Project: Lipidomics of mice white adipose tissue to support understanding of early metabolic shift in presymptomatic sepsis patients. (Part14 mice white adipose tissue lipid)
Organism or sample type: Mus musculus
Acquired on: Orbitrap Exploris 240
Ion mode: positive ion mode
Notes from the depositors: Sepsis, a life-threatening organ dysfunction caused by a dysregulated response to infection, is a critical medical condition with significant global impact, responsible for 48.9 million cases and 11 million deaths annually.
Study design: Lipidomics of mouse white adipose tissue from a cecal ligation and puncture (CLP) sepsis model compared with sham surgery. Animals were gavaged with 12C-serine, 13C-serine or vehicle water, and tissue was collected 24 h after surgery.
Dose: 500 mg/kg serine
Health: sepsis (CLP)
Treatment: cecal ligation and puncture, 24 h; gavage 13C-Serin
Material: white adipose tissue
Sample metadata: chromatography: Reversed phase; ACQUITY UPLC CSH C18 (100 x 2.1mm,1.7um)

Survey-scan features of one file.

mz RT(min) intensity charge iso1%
243.183 0.55 5.0e7 2 33
384.772 0.55 3.8e7 2 45
485.358 0.55 3.4e7 1 31
202.180 0.56 7.1e7 1 11
302.196 0.56 6.7e6 1 14
316.212 0.58 1.3e8 1 19
300.217 0.58 2.0e7 1 19
272.186 0.58 1.2e7 - -
526.361 0.58 9.2e6 2 65
230.175 0.58 8.1e6 - -
599.390 0.59 4.2e7 1 36
300.199 0.59 2.1e7 2 36
513.353 0.59 8.6e6 - -
460.254 0.59 8.0e6 1 23
248.222 0.59 6.6e6 - -
221.111 0.60 1.8e8 1 12
441.788 0.60 1.7e7 2 58
882.569 0.60 8.4e6 1 42
238.099 0.61 1.4e9 1 14
207.057 0.61 6.9e7 1 14
220.089 0.61 4.4e7 1 14
202.078 0.61 2.8e7 1 14
203.086 0.61 7.3e6 - -
583.377 0.63 1.2e7 2 62
430.243 0.64 6.1e7 1 25
713.422 0.67 1.8e7 1 45
344.207 0.69 6.6e6 1 16
205.079 0.71 2.5e8 1 12
267.001 0.71 7.4e6 - -
471.073 0.72 2.4e7 1 25
449.348 0.73 8.0e6 - -
415.211 0.74 9.8e8 1 27
432.238 0.74 3.0e8 1 26
460.269 0.74 1.6e8 1 28
474.285 0.74 5.9e7 1 33
846.442 0.74 5.6e7 1 49
202.078 0.74 2.9e7 1 9
281.138 0.74 2.6e7 1 18
453.167 0.74 2.4e7 1 28
299.121 0.74 1.7e7 1 20
652.304 0.74 1.6e7 1 45
295.118 0.74 1.6e7 1 15
437.193 0.74 1.5e7 1 29
397.201 0.74 1.2e7 1 39
619.284 0.74 1.1e7 1 28
867.371 0.74 8.7e6 1 46
219.095 0.74 6.7e6 - -
488.300 0.75 4.1e8 1 33
458.254 0.75 1.5e7 1 28
250.119 0.78 4.6e7 1 13
245.111 0.86 1.8e7 1 14
266.150 0.90 9.1e6 1 12
506.267 0.90 8.7e6 1 30
210.087 0.90 7.4e6 1 10
433.178 0.90 6.9e6 1 28
518.324 0.95 1.4e7 1 28
323.219 0.96 8.0e6 1 20
301.237 0.96 6.8e6 1 18
568.340 1.01 2.7e7 1 32
526.293 1.04 7.4e6 1 31
544.340 1.05 4.0e7 1 32
494.324 1.05 1.4e7 1 27
297.082 1.08 1.9e7 - -
223.064 1.08 1.3e7 - -
389.112 1.08 1.0e7 1 31
299.062 1.08 8.1e6 - -
502.293 1.09 7.8e6 1 27
520.340 1.14 4.4e7 1 30
282.279 1.24 4.3e7 1 20
300.290 1.24 2.7e7 1 21
400.342 1.34 1.7e7 1 26
522.355 1.35 1.5e8 1 29
496.340 1.36 1.7e8 1 27
302.305 1.36 3.9e7 1 20
426.358 1.40 6.4e6 1 27
480.308 1.41 6.4e6 1 25
529.399 1.42 2.1e7 1 28
463.131 1.43 7.2e7 1 41
371.101 1.43 3.7e7 1 32
297.082 1.43 3.1e7 - -
223.064 1.43 2.7e7 - -
445.120 1.43 2.7e7 1 41
508.188 1.43 2.1e7 1 43
480.157 1.43 1.5e7 1 41
299.062 1.43 1.3e7 - -
298.082 1.43 6.5e6 - -
604.363 1.44 2.1e7 1 43
531.274 1.44 1.1e7 1 37
654.332 1.59 1.2e7 1 37
710.395 1.59 6.9e6 1 43
428.373 1.89 9.6e6 1 28
524.371 1.93 2.4e7 1 31
554.176 2.02 2.0e8 1 50
371.101 2.02 1.7e8 1 31
537.149 2.02 4.6e7 1 48
519.139 2.02 1.7e7 1 48
223.064 2.02 7.5e6 - -
582.207 2.03 4.8e7 1 50
355.070 2.03 1.2e7 1 29
518.369 2.06 8.0e6 1 33
528.426 2.12 7.8e6 1 34
686.574 2.18 1.2e7 1 41
353.266 2.19 7.2e6 1 20
691.530 2.21 1.3e7 1 41
371.101 2.25 1.1e7 1 32
440.410 2.26 1.2e8 1 30
499.376 2.79 8.9e6 1 33
670.242 2.93 6.4e6 1 57
628.195 2.95 4.5e8 1 58
371.101 2.95 4.1e7 1 32
656.226 2.95 2.8e7 1 60
223.064 2.95 2.8e7 - -
611.168 2.95 2.1e7 1 57
445.120 2.95 1.3e7 1 41
593.158 2.95 1.1e7 1 55
202.078 2.95 9.6e6 1 9
355.070 2.95 6.6e6 1 23
381.298 3.16 2.0e7 1 21
742.637 3.16 1.2e7 1 46
801.576 3.16 6.7e6 1 47
747.592 3.17 1.3e7 1 46
445.120 3.24 1.7e7 1 41
522.204 3.24 1.4e7 1 44
554.176 3.27 8.5e6 1 49
468.441 3.28 8.8e7 1 32
379.321 3.31 1.3e7 1 28
396.347 3.31 6.4e6 1 25
371.315 3.34 6.5e7 1 25
259.190 3.34 9.8e6 1 15
393.298 3.35 1.0e7 1 25
381.336 3.36 9.0e6 1 25
398.363 3.36 6.7e6 1 25
723.588 3.45 8.1e6 1 46
207.174 3.51 1.1e7 1 15
379.321 3.55 1.3e7 1 26
211.206 3.57 1.1e7 1 15
538.145 3.59 2.0e7 1 50
521.118 3.59 1.7e7 1 46
449.399 3.61 8.9e6 1 33
489.391 3.61 8.8e6 1 32
532.391 3.70 7.2e7 1 37
476.329 3.70 2.6e7 1 34
459.302 3.70 2.6e7 1 31
504.360 3.70 1.5e7 1 37
518.376 3.70 8.8e6 1 30
540.426 3.72 3.7e7 1 37
202.078 3.76 1.3e7 1 8
667.177 3.76 1.1e7 1 69
758.276 3.76 9.3e6 1 69
685.187 3.76 7.9e6 - -
744.262 3.76 7.3e6 1 59
371.101 3.76 6.6e6 1 30
702.214 3.77 7.1e8 1 67
730.245 3.77 4.3e7 1 68
445.120 3.77 9.7e6 1 37
723.142 3.77 6.6e6 1 60
712.491 3.78 1.4e7 1 43
381.336 3.87 5.0e7 1 27
426.394 3.87 2.6e7 1 29
403.318 3.87 1.5e7 1 25
454.425 3.87 1.5e7 1 30
398.363 3.87 1.1e7 1 25
440.410 3.87 7.3e6 1 32
211.206 3.94 1.3e7 1 15
257.211 4.06 1.1e7 1 17
505.386 4.06 6.5e6 1 30
221.190 4.07 7.6e6 1 15
459.383 4.07 7.3e6 1 33
504.441 4.10 1.9e7 1 35
211.206 4.10 1.5e7 1 17
518.457 4.10 8.7e6 1 36
532.472 4.11 2.9e7 1 38
476.410 4.11 2.0e7 1 34
481.365 4.11 1.2e7 1 34
255.195 4.12 4.8e7 1 15
237.185 4.12 4.0e7 1 16
596.223 4.17 3.8e7 1 53
454.425 4.33 7.9e6 1 34
426.394 4.34 1.8e7 1 30
409.368 4.34 1.5e7 1 28
482.457 4.34 7.4e6 1 35
211.206 4.36 1.2e7 1 14
762.180 4.37 8.3e6 1 70
447.383 4.48 9.8e6 1 32
552.197 4.48 8.3e6 1 51
801.552 4.53 7.6e6 1 53
461.435 4.55 7.6e6 1 35
612.163 4.58 2.7e7 1 57
550.447 4.58 1.6e7 1 35
666.449 4.58 1.1e7 1 44
688.491 4.69 6.9e6 1 40
714.507 4.71 1.1e8 1 44
710.512 4.75 7.7e6 1 44
804.264 4.78 2.6e7 1 74
692.465 4.78 1.7e7 1 45
832.295 4.78 1.1e7 1 80
202.078 4.78 7.9e6 1 16
741.195 4.78 6.4e6 - -
776.232 4.79 5.6e8 1 72
818.282 4.79 7.5e6 1 73
726.530 4.84 1.1e7 1 56
670.468 4.84 1.0e7 1 44
740.522 4.85 1.2e7 1 45
760.527 4.88 8.5e6 1 51
624.520 4.91 6.3e6 1 44
762.180 4.95 1.2e7 1 70
568.457 5.03 2.0e7 1 36
411.383 5.13 6.3e6 1 29
668.465 5.14 2.3e7 1 41
568.457 5.18 6.7e6 1 40
754.538 5.22 1.4e7 1 46
736.527 5.24 2.1e7 1 48
718.481 5.27 1.8e7 1 45
494.457 5.29 1.6e7 1 35
449.399 5.30 4.2e7 1 32
466.425 5.30 2.6e7 1 32
431.388 5.30 1.7e7 1 30
522.488 5.30 1.5e7 1 41
471.381 5.30 1.2e7 1 33
211.206 5.30 9.1e6 1 14
508.472 5.30 7.9e6 1 37
762.180 5.32 1.1e7 1 69
738.542 5.34 1.0e7 1 46
804.554 5.40 1.9e7 1 51
854.569 5.42 1.1e7 1 55
670.242 5.44 4.7e7 1 65
704.523 5.46 9.0e6 1 46
876.560 5.57 1.6e7 1 51
754.538 5.57 1.2e7 1 49
670.505 5.66 7.1e6 1 42
730.538 5.68 5.0e7 1 45
694.481 5.69 3.5e7 1 46
480.441 5.69 7.5e6 1 32
830.569 5.73 2.3e7 1 54
902.575 5.74 2.9e7 1 53
780.554 5.77 5.6e7 1 50
554.442 5.77 3.3e7 1 35
686.182 5.78 1.9e7 1 66
582.473 5.78 1.0e7 1 40
559.397 5.78 6.7e6 1 38
762.543 5.79 2.8e7 1 48
708.554 5.82 1.0e7 1 43
626.216 5.91 1.2e7 1 58
519.438 5.95 3.6e7 1 34
479.446 5.95 3.5e7 1 35
570.546 5.95 8.2e6 1 41
542.514 5.97 1.4e7 1 35
764.557 6.07 9.3e6 1 50
646.504 6.08 6.7e6 1 43
806.569 6.13 3.7e7 1 51
780.554 6.13 3.3e7 1 53
688.528 6.17 1.6e7 1 38
664.527 6.17 1.5e7 1 39
878.283 6.17 1.1e7 1 82
850.251 6.18 3.6e8 1 80
742.538 6.18 4.5e7 1 46
730.538 6.18 4.5e7 1 48
906.314 6.18 7.9e6 - -
907.315 6.18 7.8e6 1 78
624.520 6.18 7.5e6 1 45
202.078 6.19 6.3e6 1 14
719.571 6.22 2.4e7 1 44
738.543 6.25 4.2e7 1 45
718.538 6.27 1.5e7 1 32
568.457 6.28 2.4e7 1 37
720.496 6.29 4.5e7 1 47
702.214 6.33 1.1e7 1 63
756.554 6.34 6.8e7 1 47
411.383 6.38 6.4e6 1 35
782.569 6.39 3.3e7 1 48
768.553 6.40 9.5e6 1 46
698.499 6.40 7.7e6 1 43
790.572 6.40 6.3e6 1 53
622.504 6.41 9.1e6 1 41
508.472 6.44 8.6e6 1 35
646.504 6.45 9.4e6 1 43
740.559 6.54 1.6e7 1 47
522.488 6.55 2.0e7 1 37
550.519 6.56 2.3e7 1 36
499.412 6.56 1.5e7 1 30
536.504 6.56 8.5e6 1 39
494.457 6.57 7.6e7 1 35
477.430 6.57 1.2e7 1 33
730.245 6.57 6.9e6 1 71
702.214 6.59 4.5e7 1 65
595.137 6.59 8.9e6 1 52
636.520 6.66 8.6e6 1 40
756.554 6.67 3.3e8 1 48
688.527 6.68 9.9e6 1 41
776.559 6.68 8.2e6 1 50
778.534 6.68 6.8e6 1 46
646.481 6.69 5.7e7 1 40
690.543 6.69 5.1e7 1 42
744.554 6.69 3.2e7 1 43
746.513 6.69 2.7e7 1 50
764.559 6.69 1.0e7 1 44
766.574 6.71 3.2e7 1 51
782.569 6.74 9.5e7 1 48
494.457 6.76 1.8e7 1 35
451.415 6.76 7.2e6 1 32
696.496 6.77 1.4e8 1 44
703.575 6.78 2.0e8 1 45
714.543 6.82 2.8e7 1 45
594.473 6.82 2.3e7 1 39
638.536 6.82 1.5e7 1 41
716.558 6.82 1.3e7 - -
806.569 6.86 3.1e8 1 53
828.551 6.87 1.1e7 1 51
706.538 6.93 4.6e7 1 44
636.520 6.93 8.2e6 1 45
477.430 6.96 1.0e7 1 37
832.585 6.97 6.1e7 1 56
738.647 7.04 9.9e6 1 49
638.536 7.04 8.3e6 1 45
620.489 7.09 3.2e7 1 40
744.553 7.09 1.7e7 1 47
625.444 7.09 7.0e6 1 44
648.520 7.10 1.0e7 1 45
676.552 7.10 6.5e6 1 49
672.496 7.17 1.1e7 1 41
752.560 7.20 7.1e6 1 56
744.260 7.21 3.8e7 1 68
754.535 7.22 3.0e7 1 45
1464.100 7.23 1.4e7 1 91
770.510 7.23 7.0e6 1 48
732.554 7.24 9.7e8 1 45
734.515 7.24 8.4e6 1 54
536.165 7.25 1.1e7 1 48
770.569 7.25 8.0e6 - -
904.591 7.33 3.1e7 1 55
887.564 7.33 7.0e6 1 55
804.551 7.37 2.1e7 1 47
782.569 7.38 9.1e8 1 49
764.522 7.38 3.8e7 1 53
672.497 7.41 2.1e7 1 44
202.078 7.41 8.0e6 1 14
650.536 7.46 9.1e6 1 48
722.512 7.47 1.4e7 1 47
582.473 7.48 1.2e7 1 38
760.201 7.55 8.3e6 1 71
705.592 7.56 1.4e7 1 54
852.230 7.56 7.7e6 1 82
808.585 7.61 1.5e8 1 51
790.537 7.61 1.8e7 1 52
766.575 7.65 6.9e6 1 52
812.544 7.67 8.1e6 1 48
758.569 7.68 7.5e8 1 47
790.575 7.68 3.9e7 1 49
780.551 7.68 2.2e7 1 51
652.551 7.68 1.4e7 1 44
776.232 7.70 6.7e6 - -
736.585 7.74 3.1e7 1 48
650.535 7.75 1.8e7 1 44
690.507 7.77 8.0e6 1 49
710.512 7.84 9.2e6 1 49
700.234 7.86 9.8e6 1 66
652.551 7.90 2.2e7 1 44
690.542 7.91 2.4e7 1 43
708.614 7.91 9.6e6 1 47
784.585 7.93 3.2e8 1 48
834.600 7.93 6.8e6 1 59
806.567 7.94 1.1e7 1 52
740.522 7.95 4.1e7 1 50
634.504 7.95 7.4e6 1 40
720.554 8.00 1.7e7 1 46
768.590 8.03 8.2e6 1 53
793.594 8.07 9.8e6 - -
596.489 8.08 7.9e6 1 43
980.333 8.08 6.4e6 1 89
924.270 8.09 2.1e8 1 87
792.590 8.10 1.9e7 - -
952.302 8.10 6.6e6 1 90
758.569 8.14 5.9e8 1 47
566.478 8.14 8.2e6 1 41
698.512 8.14 7.0e6 1 49
716.559 8.15 8.0e7 1 46
780.551 8.15 1.5e7 1 45
766.537 8.19 3.0e7 1 49
796.585 8.19 8.3e6 1 46
692.559 8.21 4.8e7 1 38
753.613 8.22 9.1e7 1 46
852.230 8.22 7.6e6 1 83
752.607 8.23 6.3e6 - -
808.585 8.27 2.0e7 1 53
716.522 8.29 1.1e7 1 46
746.569 8.30 1.6e8 1 46
766.575 8.30 5.5e7 1 50
784.585 8.33 1.3e8 1 50
724.528 8.36 1.3e7 1 45
748.528 8.37 1.2e8 1 50
624.520 8.37 1.3e7 - -
596.488 8.38 1.1e8 1 39
652.551 8.40 1.4e7 1 41
617.418 8.40 1.1e7 1 38
601.444 8.41 1.6e7 1 41
439.415 8.42 1.9e7 1 29
718.574 8.51 2.6e7 1 44
794.605 8.51 7.3e6 1 49
796.583 8.52 8.0e6 1 51
742.538 8.54 1.8e7 1 46
